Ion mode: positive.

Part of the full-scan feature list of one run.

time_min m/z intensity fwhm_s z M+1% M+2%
70.90 630.9 3.9e5 19 - - -
70.90 835.3 3.2e5 45 - - -
70.90 622.6 2.9e5 37 - - -
70.90 647.6 2.8e5 42 - - -
70.90 540.6 2.5e5 45 - - -
70.90 918.7 2.4e5 17 - - -
70.90 905.1 2.2e5 61 - - -
70.90 741.8 2.2e5 23 - - -
70.90 376.2 2.2e5 49 - - -
70.90 656.0 2.2e5 14 - - -
70.90 787.7 2.1e5 29 - - -
70.90 444.1 2.1e5 34 - - -
70.90 635.9 1.9e5 20 - - -
70.95 398.3 4.2e5 15 - - -
70.95 553.4 4.1e5 64 - - -
70.95 875.6 4.0e5 70 - - -
70.95 600.0 3.4e5 37 - - -
70.95 754.8 2.9e5 31 1 74 -
70.95 634.4 2.7e5 18 - - -
70.95 734.5 2.6e5 48 - - -
70.95 800.1 2.5e5 59 - - -
70.95 675.0 2.4e5 28 - - -
70.95 503.7 2.4e5 20 - - -
70.95 534.9 2.4e5 34 - - -
70.95 712.7 2.3e5 19 - - -
70.95 404.9 2.0e5 26 - - -
70.95 715.8 1.9e5 26 - - -
70.95 895.7 1.9e5 14 - - -
71.00 577.6 3.1e5 26 1 52 -
71.00 409.0 2.6e5 56 - - -
71.00 515.5 2.6e5 23 - - -
71.00 649.7 2.5e5 20 - - -
71.00 418.8 2.4e5 56 - - -
71.00 430.0 2.3e5 65 - - -
71.00 692.3 2.3e5 56 - - -
71.00 501.4 2.2e5 48 - - -
71.00 371.2 2.1e5 62 - - -
71.00 699.4 2.0e5 59 - - -
71.00 771.4 2.0e5 23 - - -
71.00 533.7 1.9e5 37 - - -
71.05 517.5 4.1e5 31 - - -
71.05 401.0 3.6e5 56 - - -
71.05 651.4 3.6e5 39 - - -
71.05 665.6 3.5e5 54 - - -
71.05 672.5 3.1e5 15 - - -
71.05 649.1 3.0e5 73 - - -
71.05 838.9 2.8e5 20 1 55 -
71.05 560.5 2.7e5 23 - - -
71.05 653.0 2.7e5 18 - - -
71.05 810.4 2.5e5 20 1 60 -
71.05 424.6 2.2e5 96 - - -
71.05 661.5 1.9e5 42 - - -
71.05 658.9 1.9e5 29 - - -
71.10 562.2 3.6e5 34 - - -
71.10 581.2 3.3e5 15 - - -
71.10 666.1 3.0e5 45 - - -
71.10 654.1 2.9e5 31 - - -
71.10 600.5 2.7e5 37 - - -
71.10 766.7 2.4e5 23 - - -
71.10 704.7 2.3e5 42 - - -
71.10 740.3 2.3e5 23 - - -
71.10 623.0 2.2e5 51 - - -
71.10 717.9 2.2e5 31 - - -
71.10 924.7 2.1e5 15 - - -
71.10 415.0 2.1e5 23 - - -
71.10 499.5 2.1e5 34 - - -
71.10 683.2 2.0e5 15 - - -
71.10 719.4 1.8e5 21 - - -
71.10 843.3 1.8e5 15 - - -
71.15 594.2 3.5e5 31 - - -
71.15 621.6 3.0e5 48 - - -
71.15 543.7 2.9e5 79 - - -
71.15 402.5 2.5e5 29 - - -
71.15 595.6 2.4e5 37 - - -
71.15 725.9 2.3e5 28 - - -
71.15 864.8 2.0e5 40 - - -
71.15 642.4 1.8e5 48 - - -
71.20 892.2 4.0e5 25 - - -
71.20 651.9 3.0e5 70 - - -
71.20 580.2 2.9e5 34 - - -
71.20 576.0 2.8e5 33 - - -
71.20 805.2 2.7e5 16 1 75 -
71.20 820.4 2.7e5 23 - - -
71.20 762.4 2.4e5 47 - - -
71.20 629.7 2.2e5 37 - - -
71.20 758.1 2.1e5 23 - - -
71.20 375.9 2.0e5 64 - - -
71.20 488.3 2.0e5 47 - - -
71.20 630.6 1.9e5 25 - - -
71.25 656.0 3.1e5 8 - - -
71.25 462.0 2.9e5 157 - - -
71.25 639.4 2.8e5 19 - - -
71.25 601.8 2.8e5 28 - - -
71.25 999.5 2.5e5 34 - - -
71.25 903.9 2.3e5 114 - - -
71.25 681.0 2.2e5 17 - - -
71.25 757.5 2.1e5 14 - - -
71.25 850.6 2.1e5 24 - - -
71.25 756.4 2.0e5 34 - - -
71.25 728.1 2.0e5 16 - - -
71.29 903.2 3.1e5 45 - - -
71.29 625.9 2.5e5 28 - - -
71.29 426.0 2.5e5 87 - - -
71.29 712.6 2.5e5 20 - - -
71.29 547.0 2.5e5 39 - - -
71.29 525.0 2.4e5 76 - - -
71.29 662.7 2.4e5 31 - - -
71.29 637.5 2.3e5 28 - - -
71.29 445.0 2.3e5 45 - - -
71.29 702.8 2.1e5 33 - - -
71.29 608.2 2.1e5 34 - - -
71.29 540.6 2.1e5 16 - - -
71.29 376.9 2.0e5 101 - - -
71.29 432.9 2.0e5 22 - - -
71.29 675.7 1.9e5 25 - - -
71.34 521.2 3.9e5 51 - - -
71.34 561.1 3.1e5 28 - - -
71.34 622.2 2.8e5 28 - - -
71.34 827.7 2.6e5 34 - - -
71.34 701.6 2.2e5 68 - - -
71.34 650.4 2.1e5 42 - - -
71.34 796.1 2.0e5 45 - - -
71.34 725.0 2.0e5 36 - - -
71.34 619.0 1.9e5 22 - - -
71.38 570.2 3.0e5 48 - - -
71.38 623.6 3.0e5 16 - - -
71.38 647.2 2.7e5 31 - - -
71.38 433.4 2.4e5 34 - - -
71.38 904.6 2.1e5 39 - - -
71.38 842.7 2.1e5 25 - - -
71.38 914.6 2.1e5 31 - - -
71.38 654.4 1.9e5 39 - - -
71.43 615.8 3.2e5 10 - - -
71.43 589.0 3.1e5 39 - - -
71.43 761.7 2.7e5 24 1 55 -
71.43 633.6 2.6e5 28 - - -
71.43 583.1 2.3e5 28 - - -
71.43 687.7 2.2e5 25 - - -
71.47 556.4 4.2e5 28 - - -
71.47 570.8 2.9e5 31 - - -
71.47 756.9 2.3e5 19 - - -
71.47 856.0 2.0e5 16 - - -
71.47 687.4 2.0e5 28 - - -
71.47 708.7 1.9e5 23 - - -
71.51 551.3 2.9e5 48 - - -
71.51 769.8 2.9e5 19 - - -
71.51 521.8 2.7e5 42 1 41 -
71.51 567.1 2.2e5 34 - - -
71.51 676.9 2.1e5 40 - - -
71.51 429.0 2.1e5 28 - - -
71.51 694.1 1.9e5 11 - - -
71.56 400.1 3.2e5 34 - - -
71.56 587.2 3.1e5 54 - - -
71.56 620.3 2.8e5 34 - - -
71.56 606.7 2.6e5 23 1 56 -
71.56 526.0 2.3e5 62 - - -
71.56 587.9 2.3e5 22 - - -
71.56 648.1 2.3e5 19 - - -
71.56 601.1 2.1e5 31 - - -
71.56 858.0 2.0e5 12 - - -
71.56 412.8 2.0e5 59 - - -
71.61 386.0 3.7e5 22 - - -
71.61 626.4 3.2e5 32 - - -
71.61 385.1 2.6e5 19 - - -
71.61 625.2 2.4e5 51 - - -
71.61 391.8 2.3e5 65 - - -
71.61 548.3 2.2e5 55 - - -
71.61 679.4 2.0e5 31 - - -
71.61 686.4 1.9e5 31 - - -
71.61 410.1 1.9e5 31 - - -
71.65 828.8 3.2e5 31 - - -
71.65 610.1 3.0e5 43 - - -
71.65 627.5 2.5e5 26 - - -
71.65 554.2 2.0e5 88 - - -
71.65 533.7 2.0e5 18 - - -
71.65 845.9 1.9e5 12 - - -
71.65 760.8 1.9e5 37 - - -
71.71 628.3 2.2e5 28 - - -
71.71 749.2 2.1e5 29 - - -
71.71 652.2 2.0e5 43 - - -
71.71 885.4 2.0e5 23 1 46 -
71.71 631.2 1.9e5 36 - - -
71.71 943.3 1.8e5 23 - - -
71.76 551.7 2.5e5 26 - - -
71.76 713.0 2.4e5 26 - - -
71.76 591.2 2.3e5 40 - - -
71.76 598.1 2.2e5 48 - - -
71.76 616.0 2.2e5 37 - - -
71.76 619.3 2.0e5 26 - - -
71.81 385.6 2.7e5 34 - - -
71.81 658.9 2.1e5 20 - - -
71.81 599.3 2.1e5 23 - - -
71.81 780.2 2.0e5 62 - - -
71.81 532.0 2.0e5 31 - - -
71.86 661.2 2.5e5 25 - - -
71.86 660.2 2.4e5 31 - - -
71.86 594.6 2.1e5 31 - - -
71.86 575.5 2.0e5 46 - - -
71.86 418.4 1.9e5 17 - - -
71.90 779.6 3.6e5 31 - - -
71.90 542.8 2.5e5 29 - - -
71.90 582.0 2.1e5 45 - - -
71.90 838.4 2.1e5 29 - - -
71.90 549.3 2.1e5 46 - - -
71.90 427.4 1.9e5 16 - - -
71.99 828.6 3.5e5 14 - - -
71.99 610.8 2.8e5 37 - - -
71.99 614.5 2.5e5 19 - - -
71.99 581.2 2.1e5 48 - - -
72.04 553.7 1.9e5 49 - - -
72.13 671.5 2.4e5 79 - - -
72.17 570.6 3.0e5 14 - - -
72.22 399.7 2.2e5 23 - - -
72.32 572.2 2.2e5 37 - - -
72.92 599.9 2.0e5 32 - - -
72.97 604.3 4.1e5 56 - - -
73.02 650.6 1.9e5 54 - - -
73.07 785.8 1.9e5 12 - - -
73.12 585.7 2.6e5 14 - - -
73.21 786.1 3.9e5 33 - - -
73.21 770.7 2.9e5 41 - - -
73.21 780.7 1.9e5 44 - - -
73.26 547.4 2.4e5 44 - - -
73.46 750.8 4.1e5 30 - - -
73.56 767.3 1.9e5 45 - - -
73.61 828.5 2.7e5 36 - - -
73.61 570.7 2.1e5 49 - - -
73.77 518.9 1.9e5 42 - - -
73.82 829.4 2.0e5 45 - - -
74.22 571.4 2.7e5 69 - - -
74.32 836.5 1.9e5 36 - - -
74.37 436.0 1.9e5 33 - - -
74.52 835.8 2.6e5 33 - - -
74.62 355.1 4.2e5 84 - - -
74.62 435.6 1.9e5 30 - - -
74.71 468.1 1.9e5 84 - - -
74.76 454.1 4.1e5 87 - - -
74.76 373.1 2.8e5 87 - - -
74.92 371.3 3.5e5 72 - - -
74.92 377.3 2.0e5 108 - - -
74.97 455.2 1.9e5 90 - - -
75.47 649.1 2.9e5 27 - - -
75.77 545.1 2.3e5 48 1 53 -
75.82 798.9 2.0e5 39 1 54 -
75.97 791.2 3.0e5 48 1 33 -
76.01 527.8 2.1e5 33 - - -
76.16 778.0 3.0e5 57 1 45 -
76.73 762.0 2.5e5 16 - - -
76.99 680.4 2.2e5 46 - - -
77.09 766.8 2.6e5 37 - - -
77.60 581.4 2.1e5 50 - - -
78.02 739.9 2.0e5 47 - - -
78.02 616.7 1.9e5 43 - - -
78.22 546.3 2.8e5 28 1 24 22
78.28 545.2 3.8e5 52 - - -
78.38 817.2 2.6e5 31 1 42 29
78.83 762.6 2.0e5 19 - - -
78.99 984.1 2.5e5 16 - - -
79.25 824.0 4.0e5 34 - - -
79.25 751.8 2.2e5 25 1 40 -
79.40 823.5 1.9e5 18 - - -
79.91 575.8 2.0e5 45 - - -
79.96 846.4 4.0e5 33 - - -
79.96 703.7 2.1e5 24 1 35 -
79.96 436.0 2.0e5 152 - - -
79.96 688.0 1.9e5 24 1 57 -
80.00 691.6 3.8e5 36 1 26 16
80.00 372.0 2.6e5 90 - - -
80.00 863.4 2.0e5 33 - - -
80.10 371.1 1.9e5 91 - - -
80.10 355.0 1.9e5 85 - - -
80.15 676.8 2.5e5 45 - - -
80.15 688.4 1.8e5 22 - - -
80.20 690.7 3.2e5 36 - - -
80.40 682.8 2.4e5 45 - - -
80.70 683.3 1.9e5 36 - - -
80.85 765.3 3.6e5 39 1 31 17
80.90 764.4 2.6e5 61 - - -
80.90 731.3 1.9e5 25 - - -
80.96 528.0 3.4e5 42 - - -
80.96 791.2 2.4e5 27 1 53 -
81.52 850.4 2.2e5 42 - - -
81.57 635.2 2.1e5 60 - - -
81.67 634.6 3.9e5 36 1 33 -
82.47 404.1 2.2e5 82 - - -
82.57 729.5 2.0e5 24 - - -
82.88 730.0 2.1e5 58 - - -
83.19 665.7 2.4e5 42 1 42 25
83.53 690.8 1.9e5 51 - - -
83.68 691.4 2.1e5 42 - - -
83.88 355.1 2.2e5 64 - - -
84.03 371.9 3.5e5 55 - - -
84.34 726.5 2.2e5 42 - - -
84.60 436.0 3.9e5 172 - - -
85.13 419.1 2.5e5 199 - - -
85.18 357.0 3.2e5 105 - - -
85.39 435.3 2.4e5 15 - - -
85.39 1089.4 2.1e5 39 1 27 -
86.33 404.0 1.9e5 103 - - -
86.69 615.5 1.9e5 55 1 53 -
86.79 832.2 2.8e5 34 - - -
87.25 957.8 3.4e5 48 - - -
87.25 835.3 2.7e5 15 - - -
87.30 958.3 2.5e5 39 1 14 -
87.35 731.9 2.2e5 51 - - -
87.50 517.9 2.7e5 64 - - -
87.60 435.0 2.1e5 42 - - -
87.70 420.1 2.5e5 88 1 40 -
88.92 957.9 3.3e5 24 - - -
88.97 718.1 3.4e5 27 - - -
89.07 957.6 2.9e5 24 - - -
89.16 731.8 2.1e5 60 - - -
89.92 371.4 3.0e5 36 - - -
89.97 836.0 1.9e5 39 - - -
90.02 454.1 2.2e5 84 1 46 -
90.42 403.2 3.0e5 57 - - -
91.10 486.1 2.5e5 74 - - -
91.15 387.2 3.6e5 86 1 36 -
91.20 789.9 3.6e5 47 1 50 -
92.59 700.2 2.4e5 15 - - -
92.85 914.4 1.8e5 24 - - -
93.86 431.9 2.9e5 100 1 25 -
94.01 915.2 2.4e5 21 - - -
99.48 913.2 3.3e5 29 - - -
99.48 916.2 2.4e5 57 - - -
99.69 916.5 2.2e5 48 1 12 -
100.74 937.5 2.9e5 76 - - -
100.80 803.6 2.9e5 54 - - -
100.85 803.9 2.3e5 73 - - -
100.85 761.5 2.1e5 44 - - -
101.11 763.9 2.5e5 44 1 8 -
101.84 354.1 3.4e5 63 1 28 17
102.56 420.1 2.6e5 54 1 29 16
102.56 710.6 2.3e5 15 - - -
102.61 1123.8 2.1e5 30 - - -
102.66 955.5 3.8e5 36 1 51 -
102.66 703.3 3.4e5 39 - - -
102.66 1003.7 2.5e5 36 - - -
102.66 833.6 2.2e5 39 1 71 -
102.66 799.4 2.1e5 12 - - -
102.71 934.5 4.1e5 42 - - -
102.71 819.4 3.9e5 30 - - -
102.71 1135.1 3.5e5 30 1 97 16
102.71 962.3 2.1e5 15 1 63 -
102.76 819.9 3.5e5 51 1 81 -
102.81 956.1 2.4e5 31 1 52 -
102.87 934.9 4.2e5 24 - - -
102.92 831.1 2.3e5 15 - - -
102.92 807.8 2.0e5 21 - - -
102.96 830.1 2.4e5 45 - - -
102.96 819.0 2.2e5 60 - - -
103.53 946.1 2.9e5 37 - - -
103.57 942.0 3.1e5 77 - - -
103.88 807.6 2.7e5 116 - - -
104.39 956.4 1.9e5 46 - - -
104.54 703.4 2.5e5 46 - - -
104.54 851.2 2.2e5 46 1 28 30
104.54 1006.4 2.1e5 22 - - -
104.54 992.4 2.0e5 33 - - -
104.65 710.1 2.0e5 46 1 16 -
104.65 1135.4 1.9e5 33 1 60 -
104.79 820.0 2.0e5 65 1 61 -
104.84 941.9 2.1e5 83 1 82 -
104.89 862.7 2.5e5 15 - - -
104.89 415.3 2.1e5 80 - - -
104.89 805.8 1.9e5 21 - - -
105.10 945.8 2.1e5 28 - - -
105.10 928.0 1.9e5 50 - - -
105.26 803.2 2.0e5 18 - - -
105.62 1075.7 2.4e5 44 1 45 -
105.94 946.6 1.9e5 35 - - -
106.10 1116.5 3.2e5 45 - - -
106.42 930.1 2.2e5 16 - - -
107.27 942.0 2.4e5 53 - - -
107.42 896.8 3.2e5 44 1 22 -
107.42 940.3 2.1e5 41 - - -
107.48 946.5 2.4e5 46 - - -
107.58 946.0 2.2e5 64 - - -
107.68 996.6 2.7e5 40 - - -
107.79 938.3 3.1e5 19 - - -
107.79 925.4 2.8e5 49 - - -
107.79 1391.0 2.4e5 34 - - -
107.79 882.5 1.9e5 49 - - -
107.84 935.2 2.2e5 37 - - -
107.89 795.5 4.0e5 24 - - -
107.89 803.2 3.5e5 40 - - -
107.89 929.6 2.7e5 34 - - -
107.89 415.2 2.5e5 68 - - -
107.89 1195.2 2.4e5 18 - - -
108.04 947.1 2.2e5 37 1 37 -
108.24 1112.7 3.5e5 15 - - -
108.24 431.3 2.1e5 93 - - -
108.71 938.2 2.1e5 16 - - -
109.07 936.4 2.1e5 46 - - -
109.28 1124.0 4.2e5 25 - - -
109.28 795.5 2.3e5 34 - - -
109.28 803.8 2.2e5 56 - - -
109.28 1391.2 2.2e5 18 1 15 -
109.28 930.6 2.2e5 19 - - -
109.38 803.2 2.8e5 22 - - -
